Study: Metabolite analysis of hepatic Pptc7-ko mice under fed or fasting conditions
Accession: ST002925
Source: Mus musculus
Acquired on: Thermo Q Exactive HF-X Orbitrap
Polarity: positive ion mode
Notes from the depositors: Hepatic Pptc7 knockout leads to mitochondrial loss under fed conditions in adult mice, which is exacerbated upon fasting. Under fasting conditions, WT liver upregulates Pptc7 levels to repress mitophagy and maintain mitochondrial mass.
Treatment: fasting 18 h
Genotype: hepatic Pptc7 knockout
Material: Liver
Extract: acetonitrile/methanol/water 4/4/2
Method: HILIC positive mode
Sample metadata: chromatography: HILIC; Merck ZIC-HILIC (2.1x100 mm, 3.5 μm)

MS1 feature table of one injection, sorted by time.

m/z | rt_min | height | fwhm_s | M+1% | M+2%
74.0606 | 13.14 | 5.3e5 | 126 | - | -
170.0921 | 13.20 | 1.1e6 | 65 | 8 | -
425.0437 | 13.21 | 9.3e5 | 9 | 13 | 5
170.0574 | 13.22 | 3.0e5 | 6 | - | -
111.0555 | 13.28 | 9.3e5 | 121 | 6 | -
100.0873 | 13.30 | 3.6e6 | 112 | - | -
196.0730 | 13.40 | 3.6e5 | 7 | - | -
204.1228 | 13.48 | 8.9e5 | 166 | - | -
404.1743 | 13.48 | 5.7e5 | 8 | 22 | -
249.0630 | 13.49 | 7.3e5 | 8 | 7 | -
110.0715 | 13.65 | 2.2e6 | 104 | - | -
685.4345 | 13.72 | 5.2e5 | 202 | - | -
233.1492 | 13.90 | 2.4e6 | 5 | 10 | -
194.0574 | 13.90 | 7.6e5 | 7 | 6 | -
144.1017 | 13.90 | 4.6e5 | 6 | 8 | -
88.0762 | 13.92 | 3.5e6 | 374 | - | -
104.1073 | 13.92 | 1.7e6 | 61 | - | -
113.1075 | 13.95 | 3.0e5 | 107 | - | -
69.0453 | 13.96 | 4.2e5 | 82 | - | -
272.0170 | 14.00 | 5.6e5 | 150 | 10 | 40
345.0775 | 14.00 | 5.4e5 | 9 | 14 | -
108.0559 | 14.13 | 7.2e5 | 126 | - | -
246.1556 | 14.16 | 6.4e5 | 7 | 9 | -
126.0219 | 14.16 | 3.6e5 | 95 | - | -
130.1589 | 14.19 | 3.5e5 | 88 | - | -
232.1400 | 14.23 | 3.4e5 | 7 | 9 | -
132.0767 | 14.28 | 9.9e5 | 285 | - | -
284.0320 | 14.30 | 1.1e6 | 6 | 4 | -
222.0287 | 14.30 | 7.9e5 | 6 | - | -
262.0501 | 14.30 | 5.4e5 | 6 | - | -
367.1387 | 14.30 | 4.5e5 | 5 | 12 | -
362.0091 | 14.30 | 3.5e5 | 6 | - | -
389.1204 | 14.30 | 3.5e5 | 5 | 10 | -
86.0969 | 14.31 | 3.5e5 | 344 | - | -
102.0916 | 14.32 | 2.0e6 | 9 | 5 | -
120.1020 | 14.32 | 1.0e6 | 9 | 6 | -
69.0453 | 14.32 | 4.2e5 | 4 | - | -
318.2016 | 14.47 | 3.0e5 | 6 | 16 | -
250.0930 | 14.62 | 7.7e5 | 18 | - | -
298.0963 | 14.62 | 7.0e5 | 18 | - | -
203.1388 | 14.68 | 4.1e5 | 10 | 10 | -
130.1590 | 14.70 | 3.5e5 | 250 | - | -
375.2231 | 14.86 | 5.8e5 | 6 | 14 | -
218.1496 | 15.06 | 1.5e6 | 7 | 11 | -
232.1401 | 15.13 | 7.3e5 | 7 | 8 | -
484.2759 | 15.34 | 1.1e6 | 14 | 24 | -
242.6416 | 15.36 | 1.1e6 | 14 | 25 | -
357.1221 | 15.39 | 1.6e6 | 15 | 15 | 4
177.1231 | 15.60 | 2.4e6 | 35 | - | -
204.1472 | 16.18 | 4.2e5 | 11 | - | -
158.1286 | 16.18 | 3.0e5 | 12 | - | -
204.1339 | 16.19 | 9.4e5 | 9 | 9 | -
221.1492 | 16.19 | 3.3e5 | 8 | 9 | -
190.1183 | 16.50 | 3.9e5 | 11 | - | -
309.1651 | 16.54 | 4.8e5 | 14 | 14 | -
272.1712 | 16.66 | 3.8e5 | 11 | 12 | -
146.9801 | 16.75 | 5.6e5 | 346 | - | -
175.1187 | 16.78 | 2.9e6 | 9 | 6 | -
144.9820 | 16.80 | 1.3e6 | 378 | - | -
139.0575 | 16.86 | 3.0e5 | 11 | - | -
147.1125 | 16.92 | 7.1e5 | 13 | - | -
174.1234 | 16.92 | 4.0e5 | 13 | 7 | -
139.0575 | 17.07 | 3.0e5 | 8 | - | -
90.0918 | 17.16 | 5.3e5 | 264 | - | -
100.0760 | 17.26 | 3.2e5 | 4 | - | -
97.0764 | 17.29 | 3.3e5 | 11 | - | -
70.0657 | 17.31 | 3.6e6 | 11 | 4 | -
129.1022 | 17.31 | 9.9e5 | 12 | 8 | -
100.0760 | 17.31 | 5.2e5 | 7 | 7 | -
85.0653 | 17.31 | 3.0e5 | 9 | - | -
102.0917 | 17.32 | 2.5e6 | 9 | 6 | -
134.1004 | 17.32 | 2.2e6 | 11 | 2 | -
99.0920 | 17.32 | 1.8e6 | 10 | 6 | -
191.0764 | 17.32 | 6.0e5 | 9 | 6 | -
96.0448 | 17.32 | 4.2e5 | 279 | - | -
148.1099 | 17.32 | 3.6e5 | 8 | 9 | -
134.0942 | 17.34 | 3.1e5 | 10 | - | -
85.0765 | 17.35 | 7.0e5 | 11 | 6 | -
111.0919 | 17.37 | 3.6e5 | 261 | 10 | -
134.1174 | 17.50 | 3.1e5 | 38 | - | -
139.0575 | 17.51 | 3.2e5 | 4 | - | -
139.0575 | 17.67 | 3.2e5 | 9 | - | -
139.0575 | 17.74 | 3.2e5 | 6 | - | -
164.0737 | 17.79 | 2.7e6 | 19 | - | -
102.0553 | 17.79 | 1.3e6 | 22 | - | -
139.0575 | 18.01 | 3.2e5 | 16 | - | -
84.0813 | 18.06 | 1.0e6 | 13 | - | -
116.1071 | 18.07 | 4.0e5 | 31 | 7 | -
130.0862 | 18.08 | 2.1e6 | 12 | 7 | -
98.0968 | 18.08 | 6.6e5 | 12 | 7 | -
118.1228 | 18.08 | 3.2e5 | 199 | - | -
113.1075 | 18.11 | 4.8e5 | 391 | 8 | -
124.0870 | 18.13 | 3.5e5 | 35 | 9 | -
139.0575 | 18.20 | 3.4e5 | 11 | - | -
212.0195 | 18.63 | 3.2e5 | 376 | - | -
96.0448 | 18.67 | 4.6e5 | 77 | - | -
123.5943 | 18.70 | 6.8e5 | 11 | - | -
247.1780 | 18.71 | 4.9e5 | 11 | - | -
120.0112 | 18.72 | 3.7e5 | 289 | - | -
206.0771 | 18.72 | 3.1e5 | 298 | - | -
